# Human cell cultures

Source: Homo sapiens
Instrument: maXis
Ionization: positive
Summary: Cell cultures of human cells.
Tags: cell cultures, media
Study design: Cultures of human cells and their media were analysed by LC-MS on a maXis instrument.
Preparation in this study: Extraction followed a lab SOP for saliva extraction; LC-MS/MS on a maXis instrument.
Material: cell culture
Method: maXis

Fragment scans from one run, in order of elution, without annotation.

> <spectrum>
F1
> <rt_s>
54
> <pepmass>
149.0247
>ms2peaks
102.079, Intensität 53; 122.022, Intensität 88
128.018, Intensität 100
$$$$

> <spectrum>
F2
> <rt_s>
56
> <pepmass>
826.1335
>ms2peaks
188.073, Intensität 25; 203.054, Intensität 3
205.099, Intensität 17; 289.955, Intensität 3
373.957, Intensität 4; 540.005, Intensität 4
558.033, Intensität 4; 622.028, Intensität 100
623.032, Intensität 12; 624.023, Intensität 5
$$$$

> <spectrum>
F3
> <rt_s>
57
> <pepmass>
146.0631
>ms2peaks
91.055, Intensität 15; 101.066, Intensität 2
117.072, Intensität 13; 117.091, Intensität 16
118.067, Intensität 63; 119.072, Intensität 11
128.025, Intensität 9; 130.058, Intensität 21
146.059, Intensität 100
$$$$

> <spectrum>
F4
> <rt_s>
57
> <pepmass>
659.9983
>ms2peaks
183.061, Intensität 18; 227.074, Intensität 36
228.072, Intensität 19; 249.060, Intensität 100
250.071, Intensität 15; 429.056, Intensität 15
430.059, Intensität 19; 452.816, Intensität 17
530.112, Intensität 17; 578.409, Intensität 29
$$$$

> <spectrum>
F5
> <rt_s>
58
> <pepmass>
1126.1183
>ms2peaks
188.070, Intensität 36; 189.075, Intensität 7
203.051, Intensität 3; 205.097, Intensität 100
206.100, Intensität 10; 207.100, Intensität 2
922.013, Intensität 33; 922.961, Intensität 3
923.023, Intensität 4
$$$$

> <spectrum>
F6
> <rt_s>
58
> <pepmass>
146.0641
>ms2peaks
86.061, Intensität 91; 111.040, Intensität 52
129.054, Intensität 100
$$$$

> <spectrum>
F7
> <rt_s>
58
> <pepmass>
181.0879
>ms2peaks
97.967, Intensität 32; 112.958, Intensität 19
123.073, Intensität 31; 135.027, Intensität 21
157.976, Intensität 25; 159.970, Intensität 18
165.050, Intensität 17; 181.086, Intensität 100
$$$$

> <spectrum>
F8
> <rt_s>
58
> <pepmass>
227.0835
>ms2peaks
96.037, Intensität 33; 116.953, Intensität 47
169.026, Intensität 63; 180.987, Intensität 61
182.051, Intensität 47; 184.992, Intensität 57
186.920, Intensität 31; 204.962, Intensität 21
208.071, Intensität 100; 210.048, Intensität 84
$$$$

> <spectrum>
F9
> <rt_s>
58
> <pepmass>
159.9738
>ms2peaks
112.077, Intensität 77; 131.977, Intensität 60
132.096, Intensität 83; 133.082, Intensität 70
135.947, Intensität 67; 140.965, Intensität 68
141.966, Intensität 100; 142.066, Intensität 59
159.974, Intensität 50
$$$$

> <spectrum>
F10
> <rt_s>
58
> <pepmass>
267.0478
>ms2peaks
97.976, Intensität 21; 113.962, Intensität 17
126.952, Intensität 24; 140.005, Intensität 21
147.067, Intensität 19; 160.008, Intensität 20
163.016, Intensität 20; 184.029, Intensität 18
186.967, Intensität 19; 244.027, Intensität 100
$$$$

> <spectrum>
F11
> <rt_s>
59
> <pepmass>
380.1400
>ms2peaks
86.006, Intensität 24; 158.090, Intensität 19
160.098, Intensität 26; 221.128, Intensität 19
263.148, Intensität 100; 307.009, Intensität 26
313.204, Intensität 19; 325.139, Intensität 32
343.135, Intensität 57; 380.137, Intensität 78
$$$$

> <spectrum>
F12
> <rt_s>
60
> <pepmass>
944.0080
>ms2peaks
227.088, Intensität 100; 228.091, Intensität 25
242.104, Intensität 26; 327.087, Intensität 25
485.109, Intensität 27; 487.099, Intensität 40
534.792, Intensität 25; 685.946, Intensität 26
785.995, Intensität 30; 826.624, Intensität 35
$$$$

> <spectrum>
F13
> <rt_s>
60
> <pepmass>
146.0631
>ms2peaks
118.065, Intensität 29; 118.085, Intensität 6
119.070, Intensität 6; 128.953, Intensität 10
129.101, Intensität 7; 146.060, Intensität 100
$$$$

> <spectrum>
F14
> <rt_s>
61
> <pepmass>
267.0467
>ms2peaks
88.934, Intensität 53; 122.071, Intensität 87
131.981, Intensität 40; 159.011, Intensität 40
172.005, Intensität 62; 172.991, Intensität 42
183.099, Intensität 42; 200.034, Intensität 44
244.018, Intensität 100; 244.042, Intensität 56
$$$$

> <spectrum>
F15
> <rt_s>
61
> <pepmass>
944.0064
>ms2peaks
212.073, Intensität 99; 233.080, Intensität 98
356.806, Intensität 77; 357.988, Intensität 85
505.063, Intensität 68; 593.823, Intensität 80
611.875, Intensität 100; 622.013, Intensität 81
653.051, Intensität 73; 826.137, Intensität 66
$$$$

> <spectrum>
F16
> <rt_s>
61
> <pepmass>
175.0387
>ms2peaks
92.898, Intensität 14; 116.066, Intensität 18
133.018, Intensität 20; 139.075, Intensität 21
147.095, Intensität 16; 158.010, Intensität 27
158.087, Intensität 21; 158.964, Intensität 19
169.949, Intensität 17; 175.037, Intensität 100
$$$$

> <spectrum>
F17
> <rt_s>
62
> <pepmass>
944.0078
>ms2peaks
189.071, Intensität 53; 227.078, Intensität 88
250.069, Intensität 59; 409.871, Intensität 61
455.942, Intensität 53; 469.109, Intensität 100
607.654, Intensität 59; 643.229, Intensität 68
653.960, Intensität 67; 821.031, Intensität 54
$$$$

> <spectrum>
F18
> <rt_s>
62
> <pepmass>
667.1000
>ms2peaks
130.087, Intensität 6; 234.922, Intensität 6
245.931, Intensität 6; 327.971, Intensität 7
333.048, Intensität 7; 464.102, Intensität 8
476.508, Intensität 7; 540.007, Intensität 10
622.030, Intensität 100; 623.035, Intensität 10
$$$$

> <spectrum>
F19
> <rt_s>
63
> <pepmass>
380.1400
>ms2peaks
86.061, Intensität 48; 91.055, Intensität 28
132.011, Intensität 27; 158.084, Intensität 37
176.095, Intensität 100; 204.097, Intensität 30
230.049, Intensität 32; 249.063, Intensität 30
263.149, Intensität 60; 343.138, Intensität 31
$$$$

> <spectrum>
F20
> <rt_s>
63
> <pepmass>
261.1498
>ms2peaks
84.044, Intensität 18; 130.045, Intensität 11
132.103, Intensität 55; 142.098, Intensität 15
198.115, Intensität 32; 200.062, Intensität 16
216.034, Intensität 9; 226.978, Intensität 10
244.119, Intensität 16; 261.146, Intensität 100
$$$$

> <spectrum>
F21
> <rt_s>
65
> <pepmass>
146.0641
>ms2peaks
84.082, Intensität 21; 116.007, Intensität 15
118.066, Intensität 46; 121.858, Intensität 3
127.966, Intensität 18; 128.952, Intensität 13
130.049, Intensität 14; 130.080, Intensität 9
146.064, Intensität 100
$$$$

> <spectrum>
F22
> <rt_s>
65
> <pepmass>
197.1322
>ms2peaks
110.106, Intensität 20; 134.093, Intensität 38
135.096, Intensität 14; 138.067, Intensität 24
176.973, Intensität 14; 191.990, Intensität 14
197.128, Intensität 100
$$$$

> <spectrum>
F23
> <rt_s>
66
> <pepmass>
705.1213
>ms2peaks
84.083, Intensität 100; 205.089, Intensität 18
223.069, Intensität 19; 291.945, Intensität 12
296.998, Intensität 16; 314.761, Intensität 17
375.960, Intensität 15; 425.968, Intensität 12
463.097, Intensität 13; 644.004, Intensität 18
$$$$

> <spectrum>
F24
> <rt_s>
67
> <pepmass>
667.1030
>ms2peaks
188.065, Intensität 7; 227.084, Intensität 7
286.958, Intensität 6; 347.275, Intensität 7
350.967, Intensität 6; 391.982, Intensität 10
540.001, Intensität 10; 558.017, Intensität 7
622.023, Intensität 100; 623.037, Intensität 12
$$$$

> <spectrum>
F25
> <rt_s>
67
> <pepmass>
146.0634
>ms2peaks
99.078, Intensität 11; 118.066, Intensität 40
119.067, Intensität 10; 126.956, Intensität 5
127.035, Intensität 6; 128.954, Intensität 20
129.097, Intensität 9; 130.048, Intensität 13
143.038, Intensität 6; 146.063, Intensität 100
$$$$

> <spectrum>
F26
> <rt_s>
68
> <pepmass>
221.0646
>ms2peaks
177.104, Intensität 3; 185.083, Intensität 7
186.094, Intensität 14; 221.061, Intensität 100
$$$$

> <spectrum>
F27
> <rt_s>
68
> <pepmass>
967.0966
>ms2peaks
249.067, Intensität 13; 263.145, Intensität 14
427.070, Intensität 11; 642.635, Intensität 10
678.004, Intensität 11; 705.116, Intensität 11
715.741, Intensität 13; 922.005, Intensität 100
923.023, Intensität 24; 927.010, Intensität 10
$$$$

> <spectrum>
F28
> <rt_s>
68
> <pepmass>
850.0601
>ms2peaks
227.077, Intensität 55; 249.062, Intensität 20
397.021, Intensität 13; 469.117, Intensität 27
644.010, Intensität 29; 685.837, Intensität 15
807.991, Intensität 100; 808.459, Intensität 20
808.984, Intensität 20; 850.059, Intensität 38
$$$$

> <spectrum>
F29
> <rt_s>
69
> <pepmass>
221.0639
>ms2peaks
166.982, Intensität 1; 175.981, Intensität 3
177.035, Intensität 4; 185.090, Intensität 11
186.090, Intensität 19; 187.092, Intensität 5
198.972, Intensität 3; 202.099, Intensität 4
216.979, Intensität 5; 221.062, Intensität 100
$$$$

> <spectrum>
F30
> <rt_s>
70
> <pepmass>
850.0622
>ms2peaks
226.104, Intensität 23; 227.080, Intensität 57
355.032, Intensität 32; 359.947, Intensität 28
360.034, Intensität 27; 439.001, Intensität 23
644.015, Intensität 38; 675.976, Intensität 25
808.000, Intensität 100; 808.988, Intensität 36
$$$$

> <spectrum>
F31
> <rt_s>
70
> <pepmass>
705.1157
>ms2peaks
84.083, Intensität 100; 210.049, Intensität 15
236.989, Intensität 14; 395.090, Intensität 16
424.954, Intensität 17; 496.048, Intensität 16
498.064, Intensität 20; 499.120, Intensität 24
546.148, Intensität 22; 602.029, Intensität 15
$$$$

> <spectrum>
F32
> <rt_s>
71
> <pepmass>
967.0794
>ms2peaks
205.100, Intensität 66; 227.091, Intensität 18
245.930, Intensität 19; 357.996, Intensität 16
478.500, Intensität 21; 589.047, Intensität 17
665.112, Intensität 16; 909.277, Intensität 16
922.013, Intensität 100; 923.024, Intensität 26
$$$$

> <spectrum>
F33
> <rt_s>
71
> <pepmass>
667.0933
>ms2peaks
131.084, Intensität 14; 188.070, Intensität 11
246.925, Intensität 19; 334.923, Intensität 10
419.083, Intensität 11; 498.070, Intensität 10
539.999, Intensität 9; 622.030, Intensität 100
622.103, Intensität 9; 623.028, Intensität 19
$$$$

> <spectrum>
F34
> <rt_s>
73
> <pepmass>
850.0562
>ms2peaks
205.095, Intensität 12; 227.075, Intensität 26
236.957, Intensität 12; 246.915, Intensität 12
543.963, Intensität 15; 622.477, Intensität 11
769.971, Intensität 12; 808.001, Intensität 100
808.995, Intensität 12; 850.046, Intensität 29
$$$$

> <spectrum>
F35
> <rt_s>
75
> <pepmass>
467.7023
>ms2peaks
176.089, Intensität 32; 186.084, Intensität 27
204.099, Intensität 21; 215.040, Intensität 28
239.058, Intensität 30; 263.162, Intensität 50
379.171, Intensität 21; 389.055, Intensität 22
458.684, Intensität 100; 459.183, Intensität 24
$$$$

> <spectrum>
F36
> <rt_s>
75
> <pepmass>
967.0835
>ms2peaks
175.035, Intensität 27; 249.065, Intensität 45
292.917, Intensität 31; 348.036, Intensität 27
440.732, Intensität 26; 635.081, Intensität 27
682.051, Intensität 35; 922.005, Intensität 100
923.027, Intensität 37; 924.030, Intensität 26
$$$$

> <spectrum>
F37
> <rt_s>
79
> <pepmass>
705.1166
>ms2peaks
84.083, Intensität 100; 235.028, Intensität 14
262.917, Intensität 25; 458.996, Intensität 25
523.072, Intensität 11; 535.114, Intensität 17
551.223, Intensität 18; 571.923, Intensität 25
645.012, Intensität 22; 703.183, Intensität 14
$$$$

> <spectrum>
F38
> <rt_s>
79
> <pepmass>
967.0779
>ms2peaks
175.985, Intensität 13; 248.998, Intensität 14
355.167, Intensität 14; 643.999, Intensität 11
648.996, Intensität 14; 663.560, Intensität 11
789.981, Intensität 19; 922.028, Intensität 100
923.007, Intensität 22; 923.041, Intensität 45
$$$$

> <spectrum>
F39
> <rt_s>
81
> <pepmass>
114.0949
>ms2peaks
113.067, Intensität 5; 114.056, Intensität 28
114.090, Intensität 100; 114.119, Intensität 28
$$$$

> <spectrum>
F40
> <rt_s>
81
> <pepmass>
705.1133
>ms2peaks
84.083, Intensität 46; 124.032, Intensität 23
306.855, Intensität 25; 389.888, Intensität 24
391.930, Intensität 22; 470.970, Intensität 34
643.998, Intensität 44; 644.033, Intensität 100
644.997, Intensität 34; 665.846, Intensität 41
$$$$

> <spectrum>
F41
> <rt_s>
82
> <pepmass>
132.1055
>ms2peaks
86.098, Intensität 100; 113.964, Intensität 31
116.075, Intensität 10
$$$$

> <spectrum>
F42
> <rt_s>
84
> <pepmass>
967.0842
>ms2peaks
194.003, Intensität 21; 229.914, Intensität 29
309.935, Intensität 19; 565.969, Intensität 19
654.970, Intensität 18; 656.792, Intensität 19
657.608, Intensität 15; 677.980, Intensität 25
922.022, Intensität 100; 923.015, Intensität 52
$$$$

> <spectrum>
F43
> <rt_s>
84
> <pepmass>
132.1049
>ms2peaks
86.098, Intensität 100; 113.960, Intensität 14
132.102, Intensität 90
$$$$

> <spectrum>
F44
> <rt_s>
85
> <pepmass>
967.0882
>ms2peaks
213.133, Intensität 16; 256.946, Intensität 18
436.937, Intensität 18; 678.991, Intensität 18
686.699, Intensität 14; 734.668, Intensität 13
789.983, Intensität 31; 790.016, Intensität 23
922.005, Intensität 100; 923.009, Intensität 26
$$$$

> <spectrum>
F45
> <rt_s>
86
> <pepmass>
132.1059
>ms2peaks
86.097, Intensität 82; 113.962, Intensität 22
132.103, Intensität 100
$$$$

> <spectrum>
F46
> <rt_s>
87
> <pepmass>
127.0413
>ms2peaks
109.028, Intensität 11; 127.039, Intensität 100
$$$$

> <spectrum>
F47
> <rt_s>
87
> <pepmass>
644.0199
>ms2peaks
297.071, Intensität 63; 329.826, Intensität 88
348.044, Intensität 72; 377.983, Intensität 62
420.783, Intensität 65; 433.980, Intensität 74
454.814, Intensität 53; 504.029, Intensität 100
512.934, Intensität 56; 574.919, Intensität 70
$$$$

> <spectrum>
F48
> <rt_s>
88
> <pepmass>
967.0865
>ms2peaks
247.935, Intensität 10; 321.936, Intensität 17
429.093, Intensität 13; 453.971, Intensität 11
598.696, Intensität 11; 678.003, Intensität 12
766.527, Intensität 10; 858.447, Intensität 15
921.994, Intensität 100; 923.012, Intensität 15
$$$$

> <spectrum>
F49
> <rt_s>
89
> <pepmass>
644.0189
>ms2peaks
326.878, Intensität 43; 342.244, Intensität 46
342.988, Intensität 56; 344.963, Intensität 96
383.905, Intensität 100; 408.094, Intensität 65
$$$$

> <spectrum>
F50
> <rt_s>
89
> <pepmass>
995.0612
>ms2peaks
343.929, Intensität 10; 514.959, Intensität 11
543.942, Intensität 13; 592.684, Intensität 14
632.510, Intensität 11; 765.417, Intensität 11
804.539, Intensität 11; 871.849, Intensität 11
922.007, Intensität 100; 923.021, Intensität 15
$$$$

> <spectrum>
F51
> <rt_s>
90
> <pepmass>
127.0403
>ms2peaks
90.904, Intensität 13; 110.014, Intensität 12
127.040, Intensität 100
$$$$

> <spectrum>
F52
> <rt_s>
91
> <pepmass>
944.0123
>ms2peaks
296.963, Intensität 65; 385.129, Intensität 77
389.006, Intensität 76; 391.780, Intensität 62
539.990, Intensität 100; 596.681, Intensität 62
606.927, Intensität 65; 721.269, Intensität 98
734.946, Intensität 75; 826.659, Intensität 76
$$$$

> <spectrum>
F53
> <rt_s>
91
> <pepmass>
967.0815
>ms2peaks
341.939, Intensität 15; 413.931, Intensität 15
545.957, Intensität 22; 566.955, Intensität 19
789.996, Intensität 20; 807.992, Intensität 15
919.546, Intensität 15; 922.031, Intensität 100
923.015, Intensität 45; 923.994, Intensität 23
$$$$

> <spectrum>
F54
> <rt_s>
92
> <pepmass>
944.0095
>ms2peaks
175.040, Intensität 14; 195.067, Intensität 9
552.000, Intensität 12; 554.921, Intensität 11
602.010, Intensität 15; 653.762, Intensität 11
823.369, Intensität 10; 857.556, Intensität 15
863.311, Intensität 13; 943.997, Intensität 100
$$$$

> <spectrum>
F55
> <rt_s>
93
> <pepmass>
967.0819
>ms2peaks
342.045, Intensität 14; 451.956, Intensität 15
494.005, Intensität 13; 700.723, Intensität 22
788.846, Intensität 16; 789.990, Intensität 15
875.806, Intensität 13; 922.000, Intensität 100
923.011, Intensität 29; 923.487, Intensität 14
$$$$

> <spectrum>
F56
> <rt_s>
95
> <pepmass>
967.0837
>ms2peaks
164.921, Intensität 13; 181.081, Intensität 12
209.911, Intensität 9; 424.066, Intensität 16
463.788, Intensität 12; 565.964, Intensität 16
874.766, Intensität 11; 922.007, Intensität 100
922.980, Intensität 16; 923.076, Intensität 17
$$$$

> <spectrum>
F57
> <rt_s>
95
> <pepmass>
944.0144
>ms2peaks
428.018, Intensität 84; 515.057, Intensität 100
558.951, Intensität 94; 593.658, Intensität 46
597.922, Intensität 61; 600.642, Intensität 46
639.611, Intensität 70; 700.736, Intensität 48
744.510, Intensität 56; 941.394, Intensität 77
$$$$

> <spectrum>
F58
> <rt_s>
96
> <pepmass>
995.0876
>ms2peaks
250.100, Intensität 11; 322.938, Intensität 11
342.931, Intensität 13; 565.992, Intensität 11
644.966, Intensität 12; 845.750, Intensität 13
921.222, Intensität 12; 922.025, Intensität 100
923.002, Intensität 30; 923.053, Intensität 35
$$$$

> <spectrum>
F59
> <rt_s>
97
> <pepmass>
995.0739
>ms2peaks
352.037, Intensität 12; 417.783, Intensität 12
454.935, Intensität 17; 502.961, Intensität 13
539.998, Intensität 15; 730.694, Intensität 14
789.988, Intensität 22; 922.011, Intensität 100
923.002, Intensität 58; 923.108, Intensität 15
$$$$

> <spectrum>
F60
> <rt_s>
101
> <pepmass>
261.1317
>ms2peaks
119.088, Intensität 7; 177.039, Intensität 10
184.130, Intensität 8; 184.983, Intensität 12
202.061, Intensität 6; 218.979, Intensität 6
225.214, Intensität 10; 261.129, Intensität 100
$$$$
